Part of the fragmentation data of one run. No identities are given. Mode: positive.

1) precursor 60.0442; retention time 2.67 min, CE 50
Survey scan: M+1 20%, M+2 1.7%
peakList:
  42.0337: 12
  43.0178: 346
  60.0443: 999

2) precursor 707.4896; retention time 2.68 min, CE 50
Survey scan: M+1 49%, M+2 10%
peakList:
  99.4168: 999
  343.8044: 944
  543.4268: 920

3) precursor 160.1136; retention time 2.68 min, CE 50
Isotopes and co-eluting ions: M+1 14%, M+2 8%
peakList:
  40.2554: 284
  59.4955: 253
  70.1329: 257
  86.0965: 360
  114.0721: 375
  152.3653: 246
  160.1138: 999

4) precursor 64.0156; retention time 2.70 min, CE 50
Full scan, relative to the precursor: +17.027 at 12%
peakList:
  40.8677: 843
  41.9597: 930
  42.1248: 817
  43.2428: 796
  43.9401: 822
  45.6058: 821
  47.7157: 841
  47.8871: 772
  48.9865: 820
  49.4615: 898
  50.3218: 827
  50.5832: 892
  52.5367: 803
  53.3326: 957
  54.8104: 776
  54.9063: 831
  55.5337: 833
  55.7682: 999
  57.2731: 874
  57.9679: 741
  60.6726: 782
  60.9707: 786

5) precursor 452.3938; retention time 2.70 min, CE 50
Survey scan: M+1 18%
peakList:
  56.0198: 412
  73.0435: 413
  89.0596: 999
  220.9753: 422
  397.3052: 389
  411.8651: 398

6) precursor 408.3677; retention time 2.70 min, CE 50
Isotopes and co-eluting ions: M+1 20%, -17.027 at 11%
peakList:
  56.1954: 999
  85.8920: 909
  338.3182: 917

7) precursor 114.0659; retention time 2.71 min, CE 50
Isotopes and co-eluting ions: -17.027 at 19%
peakList:
  44.0494: 733
  53.0421: 124
  114.0659: 999

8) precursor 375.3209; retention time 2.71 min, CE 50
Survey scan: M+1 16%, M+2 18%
peakList:
  64.8600: 730
  94.9414: 999
  98.6727: 868
  205.8457: 742
  359.2762: 763

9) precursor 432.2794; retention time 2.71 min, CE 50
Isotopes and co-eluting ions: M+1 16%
peakList:
  63.6349: 919
  110.4611: 999
  131.3802: 992
  141.4907: 990
  250.0162: 993
  313.9536: 941

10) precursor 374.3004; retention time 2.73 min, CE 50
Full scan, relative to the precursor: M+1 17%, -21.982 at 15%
peakList:
  51.9134: 815
  125.0560: 875
  188.9940: 999
  318.9472: 972

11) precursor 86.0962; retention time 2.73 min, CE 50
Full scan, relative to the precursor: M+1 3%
peakList:
  58.0650: 269
  86.0965: 999

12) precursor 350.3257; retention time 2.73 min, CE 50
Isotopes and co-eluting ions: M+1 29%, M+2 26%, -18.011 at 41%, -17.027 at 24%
peakList:
  59.0753: 830
  166.8543: 775
  243.1115: 791
  292.0128: 999
  302.7214: 782
  312.3636: 934

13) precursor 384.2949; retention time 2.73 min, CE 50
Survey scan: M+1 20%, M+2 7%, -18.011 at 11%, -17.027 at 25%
peakList:
  57.4354: 627
  59.0491: 999
  65.2466: 614
  109.4183: 665
  148.2730: 825
  151.0114: 710
  177.5296: 651
  204.5264: 672
  276.7542: 626

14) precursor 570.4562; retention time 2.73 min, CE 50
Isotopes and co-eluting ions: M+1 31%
peakList:
  137.1571: 821
  137.1704: 848
  388.4643: 893
  496.9806: 999

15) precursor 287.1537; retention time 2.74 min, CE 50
peakList:
  81.0695: 198
  97.0049: 167
  136.0326: 130
  177.0676: 588
  179.0717: 159
  180.0806: 999
  181.0888: 251

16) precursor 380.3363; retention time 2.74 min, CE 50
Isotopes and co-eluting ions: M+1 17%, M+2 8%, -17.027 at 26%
peakList:
  53.9266: 999
  82.5514: 890
  90.4088: 849
  121.7679: 939

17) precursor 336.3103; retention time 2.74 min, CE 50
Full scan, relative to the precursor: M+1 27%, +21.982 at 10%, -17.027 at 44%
peakList:
  101.8244: 886
  156.6188: 995
  221.2340: 882
  290.6245: 898
  330.8441: 999

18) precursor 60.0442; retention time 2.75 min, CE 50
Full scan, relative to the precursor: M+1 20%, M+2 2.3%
peakList:
  42.0337: 14
  43.0178: 352
  60.0443: 999

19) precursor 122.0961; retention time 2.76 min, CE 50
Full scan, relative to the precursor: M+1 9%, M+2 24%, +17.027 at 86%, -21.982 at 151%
peakList:
  51.0100: 65
  122.0963: 999

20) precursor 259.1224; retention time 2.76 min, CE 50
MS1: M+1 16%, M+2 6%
peakList:
  76.0382: 251
  112.8978: 284
  167.0731: 999
  211.1497: 232

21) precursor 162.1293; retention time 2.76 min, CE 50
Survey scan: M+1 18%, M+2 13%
peakList:
  41.6358: 739
  41.9300: 866
  47.6091: 805
  50.9956: 893
  54.6817: 735
  56.8156: 816
  79.6698: 825
  99.6463: 999
  123.1126: 809
  124.4399: 782

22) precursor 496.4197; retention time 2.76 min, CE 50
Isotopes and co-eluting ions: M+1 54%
peakList:
  89.0596: 999
  294.5681: 591
  345.9969: 570
  396.5569: 619
  436.2538: 667

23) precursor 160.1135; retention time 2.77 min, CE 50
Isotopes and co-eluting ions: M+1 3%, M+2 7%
peakList:
  43.8121: 257
  45.5394: 236
  86.0965: 461
  97.1739: 236
  97.7495: 229
  110.1079: 244
  160.1139: 999

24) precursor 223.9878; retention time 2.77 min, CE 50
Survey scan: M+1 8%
peakList:
  53.7289: 935
  67.5688: 875
  69.4571: 845
  74.0001: 982
  108.8085: 999
  136.6588: 836

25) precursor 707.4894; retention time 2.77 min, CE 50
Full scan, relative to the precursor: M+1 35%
peakList:
  243.8302: 903
  310.9259: 979
  515.5513: 962
  594.5312: 999

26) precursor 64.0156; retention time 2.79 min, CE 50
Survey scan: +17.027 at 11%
peakList:
  40.3107: 999
  43.5420: 821
  47.1666: 936

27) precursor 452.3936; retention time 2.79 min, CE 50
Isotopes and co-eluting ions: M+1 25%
peakList:
  51.8507: 829
  73.8276: 892
  85.7246: 738
  115.8506: 860
  167.4117: 735
  257.2924: 742
  397.8147: 999

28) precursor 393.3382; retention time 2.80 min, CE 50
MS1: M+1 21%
peakList:
  181.0261: 125
  250.1583: 116
  251.1672: 205
  322.2538: 999

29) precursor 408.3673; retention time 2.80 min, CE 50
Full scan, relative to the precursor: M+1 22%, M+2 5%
peakList:
  50.5076: 776
  53.9575: 807
  54.3686: 799
  60.7562: 818
  62.8285: 945
  67.8386: 895
  73.8877: 927
  228.4314: 999
  229.2381: 824
  273.4742: 777

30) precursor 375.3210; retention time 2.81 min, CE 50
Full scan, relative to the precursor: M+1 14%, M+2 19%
peakList:
  151.1146: 999
  191.2280: 807
  259.2972: 836
  296.0366: 918

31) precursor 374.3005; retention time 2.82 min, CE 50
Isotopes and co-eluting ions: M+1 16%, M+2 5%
peakList:
  55.7184: 949
  56.4544: 999
  76.4681: 901
  94.3991: 794
  98.7235: 763

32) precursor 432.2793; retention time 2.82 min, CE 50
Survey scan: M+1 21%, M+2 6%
peakList:
  50.3760: 774
  59.1495: 754
  69.2845: 999
  92.3610: 985
  100.9884: 918
  213.9689: 847
  312.1272: 815

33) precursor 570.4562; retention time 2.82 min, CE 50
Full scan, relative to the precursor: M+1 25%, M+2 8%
peakList:
  60.9185: 809
  89.0593: 999
  123.0863: 908
  131.0239: 891
  256.0193: 911
  351.3578: 813
  480.0231: 962

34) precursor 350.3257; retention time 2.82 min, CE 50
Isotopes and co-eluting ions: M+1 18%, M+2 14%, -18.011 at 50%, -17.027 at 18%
peakList:
  58.9333: 971
  62.9305: 952
  94.4555: 879
  127.7520: 929
  151.5660: 999
  167.3699: 823
  246.0059: 945

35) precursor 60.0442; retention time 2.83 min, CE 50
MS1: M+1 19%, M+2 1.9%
peakList:
  42.0337: 13
  43.0178: 320
  60.0443: 999

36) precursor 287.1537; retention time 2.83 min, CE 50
peakList:
  62.8840: 177
  97.0050: 453
  111.0210: 197
  177.0675: 570
  180.0802: 999
  181.0891: 234

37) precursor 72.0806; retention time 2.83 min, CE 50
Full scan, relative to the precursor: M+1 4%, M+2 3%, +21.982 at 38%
peakList:
  44.0495: 324
  72.0807: 999

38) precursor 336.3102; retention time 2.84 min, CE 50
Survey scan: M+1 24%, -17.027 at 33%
peakList:
  62.2900: 928
  89.1494: 815
  109.7843: 999
  232.2133: 982

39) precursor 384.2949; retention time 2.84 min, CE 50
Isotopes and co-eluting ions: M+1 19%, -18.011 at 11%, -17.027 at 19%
peakList:
  50.1769: 680
  59.0494: 999
  102.9752: 705
  104.1520: 624
  285.1494: 706

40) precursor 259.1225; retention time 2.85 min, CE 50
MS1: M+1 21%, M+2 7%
peakList:
  51.4456: 200
  63.5644: 216
  167.0733: 999
  190.1373: 246
  259.1224: 511

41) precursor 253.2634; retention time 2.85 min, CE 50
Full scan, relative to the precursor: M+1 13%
peakList:
  66.6565: 195
  77.3071: 192
  85.0760: 351
  100.5222: 186
  129.5279: 173
  142.6320: 186
  217.5154: 193
  234.2634: 176
  253.2637: 999

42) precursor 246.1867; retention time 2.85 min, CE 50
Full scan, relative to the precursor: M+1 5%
peakList:
  97.0798: 552
  102.0912: 999
  228.8844: 569
  246.1887: 784

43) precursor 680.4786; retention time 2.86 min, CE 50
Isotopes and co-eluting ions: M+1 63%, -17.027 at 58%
peakList:
  84.8171: 725
  91.8031: 735
  114.1793: 853
  116.5986: 775
  145.2664: 766
  177.4135: 999
  201.8745: 807
  204.0875: 791
  469.6158: 825
  480.0502: 893

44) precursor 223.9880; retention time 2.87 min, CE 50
peakList:
  50.6708: 932
  63.2285: 851
  75.6950: 981
  84.1407: 935
  94.5908: 948
  103.5723: 999

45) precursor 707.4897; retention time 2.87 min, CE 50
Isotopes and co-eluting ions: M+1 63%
peakList:
  180.8060: 975
  470.4743: 999
  488.4276: 922

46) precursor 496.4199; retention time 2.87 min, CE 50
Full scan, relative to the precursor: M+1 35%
peakList:
  65.7096: 775
  74.5681: 999
  97.4338: 784
  119.3690: 838
  127.8162: 944
  312.8426: 796
  344.7909: 907

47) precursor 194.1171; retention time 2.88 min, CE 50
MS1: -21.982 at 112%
peakList:
  58.0650: 300
  100.1013: 149
  107.0496: 241
  135.0437: 999
  194.1178: 594

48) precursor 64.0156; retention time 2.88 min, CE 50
peakList:
  40.4619: 834
  41.0060: 731
  42.4473: 944
  43.2862: 783
  44.4603: 723
  45.0236: 846
  46.1497: 820
  46.7200: 783
  48.0125: 769
  49.4284: 789
  49.9995: 806
  50.5494: 706
  50.5597: 739
  51.2061: 746
  51.9999: 872
  52.8103: 833
  53.0569: 715
  53.2345: 838
  53.9274: 999
  59.8567: 745
  61.0825: 873
  61.1261: 726

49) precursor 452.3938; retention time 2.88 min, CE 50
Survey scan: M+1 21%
peakList:
  70.9296: 713
  89.0596: 999
  121.1480: 711
  140.8611: 672

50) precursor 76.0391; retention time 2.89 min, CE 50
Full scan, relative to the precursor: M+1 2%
peakList:
  73.6579: 122
  76.0392: 999

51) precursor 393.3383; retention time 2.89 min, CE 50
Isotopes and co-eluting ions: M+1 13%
peakList:
  250.1584: 130
  251.1671: 123
  308.4982: 119
  322.2525: 999

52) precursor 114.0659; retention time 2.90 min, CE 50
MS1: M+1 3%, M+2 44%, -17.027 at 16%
peakList:
  44.0494: 828
  68.9109: 123
  114.0660: 999

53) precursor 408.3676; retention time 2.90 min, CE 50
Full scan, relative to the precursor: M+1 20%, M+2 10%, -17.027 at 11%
peakList:
  57.7202: 817
  69.7096: 999
  136.8973: 784
  139.5022: 858
  188.9763: 917
  314.9409: 864

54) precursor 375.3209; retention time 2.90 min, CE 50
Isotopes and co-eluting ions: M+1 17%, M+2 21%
peakList:
  65.6187: 999
  85.4052: 774
  98.1607: 891
  101.3453: 937
  135.3758: 783

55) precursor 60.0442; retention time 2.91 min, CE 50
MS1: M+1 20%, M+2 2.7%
peakList:
  42.0338: 12
  43.0178: 303
  60.0443: 999

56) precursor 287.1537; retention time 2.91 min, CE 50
peakList:
  91.0819: 136
  97.0051: 298
  135.0199: 168
  177.0679: 699
  179.9337: 147
  180.0808: 999
  181.0884: 221

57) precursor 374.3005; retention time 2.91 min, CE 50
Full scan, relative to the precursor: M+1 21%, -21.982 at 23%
peakList:
  59.6413: 875
  60.3212: 976
  112.3840: 999
  139.0448: 870
  201.6089: 896
  347.9042: 925

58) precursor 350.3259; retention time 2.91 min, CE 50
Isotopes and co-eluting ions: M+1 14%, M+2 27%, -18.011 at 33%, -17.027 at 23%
peakList:
  58.4057: 999
  121.2730: 963

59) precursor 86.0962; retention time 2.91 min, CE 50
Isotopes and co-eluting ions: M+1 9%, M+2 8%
peakList:
  86.0965: 999

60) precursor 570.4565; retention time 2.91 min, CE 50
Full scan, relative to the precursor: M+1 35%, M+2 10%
peakList:
  79.9436: 926
  278.6985: 898
  457.0296: 999

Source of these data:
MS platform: Thermo Orbitrap Exploris 240
Run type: blank
Dataset: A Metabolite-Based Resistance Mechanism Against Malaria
